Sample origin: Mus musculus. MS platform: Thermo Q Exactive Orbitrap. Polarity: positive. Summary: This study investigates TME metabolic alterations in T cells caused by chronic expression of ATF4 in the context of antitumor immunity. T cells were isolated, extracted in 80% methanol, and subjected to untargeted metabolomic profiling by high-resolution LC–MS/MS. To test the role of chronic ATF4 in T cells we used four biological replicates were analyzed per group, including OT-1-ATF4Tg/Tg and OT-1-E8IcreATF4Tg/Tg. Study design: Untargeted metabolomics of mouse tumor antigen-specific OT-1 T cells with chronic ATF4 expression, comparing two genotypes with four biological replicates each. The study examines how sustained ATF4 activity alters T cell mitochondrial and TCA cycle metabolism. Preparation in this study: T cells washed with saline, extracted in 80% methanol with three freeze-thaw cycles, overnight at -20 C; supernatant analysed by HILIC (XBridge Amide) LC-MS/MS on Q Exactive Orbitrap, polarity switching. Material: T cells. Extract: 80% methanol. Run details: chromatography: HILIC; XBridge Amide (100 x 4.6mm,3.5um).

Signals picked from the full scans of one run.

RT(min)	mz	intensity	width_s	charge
11.78	314.9824	2.3e5	21	-
11.78	260.9277	2.1e5	21	-
11.78	652.9184	1.6e5	8	-
11.78	450.0177	1.6e5	12	-
11.78	570.9158	1.6e5	8	-
11.78	392.9154	1.5e5	12	-
11.78	471.9999	1.4e5	8	-
11.78	178.9248	1.1e5	12	-
11.78	534.9399	9.3e4	28	-
11.78	452.9361	9.3e4	23	-
11.78	146.0112	9.2e4	17	-
11.78	274.0424	8.7e4	17	-
11.78	493.9822	7.7e4	10	-
11.78	548.9542	6.8e4	12	-
11.78	284.8883	6.6e4	8	-
11.81	532.9600	4.0e5	26	-
11.81	270.9566	1.7e5	18	-
11.81	234.0247	1.2e5	12	-
11.81	734.9202	1.1e5	8	-
11.81	188.9532	9.1e4	15	-
11.81	720.9246	8.5e4	12	-
11.81	352.9592	7.8e4	7	-
11.81	132.0851	5.3e4	28	-
11.84	104.9794	1.6e5	15	-
11.86	554.9415	4.3e5	13	-
11.86	173.1282	3.1e5	93	-
11.86	710.9590	2.3e5	16	-
11.86	800.9486	2.3e5	20	-
11.86	882.9512	2.1e5	23	-
11.86	583.9627	1.6e5	18	-
11.86	614.9607	1.3e5	12	-
11.86	638.9223	1.0e5	8	-
11.86	802.9265	9.5e4	12	-
11.86	542.9601	9.1e4	12	-
11.86	542.9266	8.9e4	18	-
11.86	262.9247	8.2e4	12	-
11.86	898.9250	6.7e4	7	-
11.86	230.9641	5.9e4	10	-
11.86	406.9672	5.5e4	8	-
11.86	121.0647	5.4e4	15	-
11.86	132.1194	5.3e4	42	-
11.89	636.9442	4.0e5	18	-
11.89	718.9462	3.0e5	28	-
11.89	776.9878	3.0e5	25	-
11.89	858.9893	2.0e5	46	-
11.89	202.9431	1.5e5	56	-
11.89	396.9850	9.0e4	25	-
11.89	112.0868	7.7e4	234	-
11.89	356.0450	6.6e4	10	-
11.89	123.9712	5.6e4	16	-
11.89	205.9705	5.6e4	12	-
11.92	64.0105	6.2e4	12	-
11.95	342.9303	1.1e5	25	-
11.95	128.9586	1.0e5	23	-
11.97	174.0135	1.5e5	44	-
11.97	256.0168	1.1e5	35	-
11.97	128.9482	1.0e5	18	-
12.00	187.0255	2.1e5	25	-
12.00	210.0501	1.7e5	43	-
12.00	751.9595	1.3e5	39	-
12.00	350.9189	9.3e4	38	-
12.00	833.9627	7.4e4	8	-
12.03	186.9649	3.1e5	39	-
12.03	580.9576	1.1e5	16	-
12.03	624.9282	8.0e4	25	-
12.03	105.0298	6.3e4	10	-
12.06	104.9798	2.7e5	31	-
12.06	146.0125	2.4e5	28	-
12.06	120.0031	1.9e5	38	-
12.06	188.9746	1.7e5	35	-
12.06	146.0236	1.7e5	31	-
12.06	726.9328	1.4e5	20	-
12.06	535.4761	1.2e5	30	-
12.06	792.9614	1.2e5	43	-
12.06	816.9227	1.1e5	21	-
12.06	699.4799	1.0e5	8	-
12.06	682.9692	7.7e4	18	-
12.06	128.0817	5.5e4	18	-
12.08	575.9753	4.6e5	26	-
12.08	534.9749	4.3e5	43	-
12.08	104.9975	3.6e5	13	-
12.08	134.0187	2.0e5	51	-
12.08	669.9590	1.5e5	26	-
12.08	268.9659	1.2e5	20	-
12.08	821.9840	1.1e5	12	-
12.08	138.0912	8.7e4	21	-
12.08	203.9773	8.4e4	15	-
12.08	259.0719	8.3e4	13	-
12.08	706.9305	6.4e4	11	-
12.11	89.1072	3.8e5	21	-
12.11	294.9636	2.2e5	20	-
12.11	322.9696	1.8e5	23	-
12.11	77.9688	1.0e5	26	-
12.11	68.9954	7.8e4	28	-
12.11	202.9897	6.9e4	18	-
12.11	156.9847	6.8e4	13	-
12.14	90.9766	3.6e5	43	-
12.14	587.9562	2.1e5	20	-
12.14	164.9478	2.1e5	43	-
12.14	410.9563	2.0e5	23	-
12.14	498.4683	1.9e5	36	-
12.14	509.9474	1.8e5	38	-
12.14	662.4729	1.7e5	15	-
12.14	408.0588	1.6e5	18	-
12.14	658.4797	1.3e5	15	-
12.14	128.9484	1.3e5	16	-
12.14	117.1022	1.3e5	109	-
12.14	169.9800	1.1e5	26	-
12.14	256.9984	9.3e4	20	-
12.14	91.9718	9.1e4	48	-
12.14	849.9362	7.4e4	8	-
12.17	187.0115	2.1e5	23	-
12.17	104.9991	1.6e5	18	-
12.17	644.9309	1.6e5	39	-
12.17	186.9763	1.5e5	26	-
12.17	105.0383	1.4e5	48	-
12.17	146.0267	1.4e5	25	-
12.17	130.9576	1.1e5	36	-
12.17	202.0060	1.1e5	44	-
12.17	382.0151	1.0e5	21	-
12.17	104.9632	8.9e4	21	-
12.17	89.0709	7.4e4	15	-
12.19	186.9814	3.0e5	41	-
12.19	146.0247	2.8e5	48	-
12.19	376.9666	1.6e5	36	-
12.19	505.9532	1.4e5	31	-
12.22	739.9805	1.8e5	33	-
12.22	568.9933	1.6e5	8	-
12.22	576.4771	1.2e5	28	-
12.22	540.9713	1.2e5	39	-
12.22	617.4783	1.2e5	23	-
12.22	62.0602	6.7e4	16	-
12.25	698.9782	2.5e5	20	-
12.25	106.0392	2.2e5	49	-
12.25	217.0919	2.0e5	26	-
12.25	64.0099	1.7e5	38	-
12.25	727.9995	1.6e5	16	-
12.25	120.9872	1.4e5	48	-
12.25	410.9389	1.3e5	23	-
12.25	84.5560	1.3e5	28	-
12.25	203.9774	1.2e5	25	-
12.25	528.4785	1.1e5	18	-
12.25	177.0693	8.2e4	13	-
12.25	75.0553	7.8e4	13	-
12.28	650.4929	4.6e5	21	-
12.28	228.9834	2.5e5	33	-
12.28	146.0139	2.4e5	15	-
12.28	599.9920	1.9e5	33	-
12.28	837.9556	1.9e5	23	-
12.28	732.9946	1.3e5	16	-
12.28	121.9743	1.3e5	56	-
12.30	187.0237	3.1e5	23	-
12.30	82.0262	3.0e5	46	-
12.30	269.0472	2.2e5	23	-
12.30	268.9452	1.8e5	28	-
12.30	755.9535	1.7e5	12	-
12.30	796.9559	1.7e5	30	-
12.30	132.9871	1.6e5	34	-
12.30	543.9823	1.5e5	13	-
12.30	492.9596	1.2e5	39	-
12.30	810.0023	1.1e5	13	-
12.30	351.0744	7.1e4	10	-
12.33	64.0215	2.1e5	20	-
12.33	350.9719	2.0e5	26	-
12.33	164.0292	1.4e5	23	-
12.33	298.0247	1.4e5	23	-
12.36	390.9936	3.9e5	39	-
12.36	572.9650	3.3e5	34	-
12.36	146.0128	2.9e5	26	-
12.36	714.9531	2.9e5	31	-
12.36	657.9781	2.8e5	20	-
12.36	550.9489	2.2e5	39	-
12.36	147.0158	2.1e5	43	-
12.36	474.0047	2.0e5	21	-
12.36	352.9803	1.9e5	38	-
12.36	175.0340	1.7e5	53	-
12.36	709.0221	1.6e5	30	-
12.36	392.0274	1.5e5	18	-
12.36	492.9421	1.4e5	38	-
12.36	93.6678	9.3e4	16	-
12.36	93.6663	8.6e4	16	-
12.36	232.9795	8.0e4	8	-
12.36	78.1072	7.3e4	13	-
12.36	78.1065	5.0e4	16	-
12.38	704.9515	3.6e5	44	-
12.38	621.4715	2.8e5	10	-
12.38	627.0192	2.2e5	33	-
12.38	808.9356	2.2e5	41	-
12.38	527.9928	2.1e5	20	-
12.38	186.9764	1.5e5	16	-
12.38	272.0059	1.5e5	36	-
12.38	896.5002	1.3e5	18	-
12.38	556.9941	1.3e5	36	-
12.38	518.0141	1.3e5	23	-
12.38	123.0844	1.1e5	417	-
12.38	86.0600	1.1e5	13	-
12.38	278.9437	8.7e4	10	-
12.38	286.9772	7.5e4	18	-
12.41	720.5147	3.3e5	20	-
12.41	597.5110	2.8e5	21	-
